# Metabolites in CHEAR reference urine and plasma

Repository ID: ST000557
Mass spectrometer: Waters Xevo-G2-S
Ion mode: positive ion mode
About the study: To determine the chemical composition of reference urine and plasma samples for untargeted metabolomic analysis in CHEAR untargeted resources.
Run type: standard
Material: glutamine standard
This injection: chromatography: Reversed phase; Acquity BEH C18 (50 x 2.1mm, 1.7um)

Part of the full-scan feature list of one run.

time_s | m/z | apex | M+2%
465 | 438.095 | 4.3e3 | -
465 | 378.332 | 3.2e3 | -
465 | 338.328 | 1.9e3 | -
466 | 539.044 | 4.4e4 | -
466 | 538.041 | 1.2e4 | -
466 | 157.088 | 5.7e3 | -
466 | 439.108 | 3.3e3 | -
466 | 178.122 | 2.6e3 | -
466 | 310.312 | 1.7e3 | -
467 | 131.534 | 4.4e3 | -
467 | 378.349 | 4.0e3 | -
467 | 174.956 | 2.8e3 | -
467 | 274.057 | 2.0e3 | -
468 | 125.990 | 2.3e3 | -
468 | 578.253 | 1.9e3 | -
469 | 576.331 | 4.2e5 | 7
469 | 531.273 | 1.4e5 | -
469 | 553.256 | 5.9e4 | 4
469 | 397.199 | 6.9e3 | -
469 | 146.981 | 3.6e3 | -
469 | 133.064 | 3.3e3 | -
469 | 119.085 | 2.8e3 | -
470 | 548.301 | 2.5e4 | -
470 | 237.045 | 4.3e3 | -
470 | 184.984 | 3.6e3 | -
470 | 103.956 | 3.1e3 | -
470 | 168.083 | 1.8e3 | -
471 | 450.326 | 3.9e3 | -
471 | 1112.565 | 2.8e3 | -
471 | 1111.487 | 1.6e3 | -
472 | 637.304 | 1.3e5 | -
472 | 682.362 | 1.3e5 | -
472 | 313.275 | 7.3e3 | -
472 | 765.534 | 4.6e3 | -
472 | 274.025 | 3.3e3 | -
472 | 760.534 | 1.7e3 | -
473 | 716.546 | 8.1e3 | -
473 | 425.284 | 6.8e3 | -
474 | 672.525 | 2.1e4 | -
474 | 628.498 | 1.8e4 | -
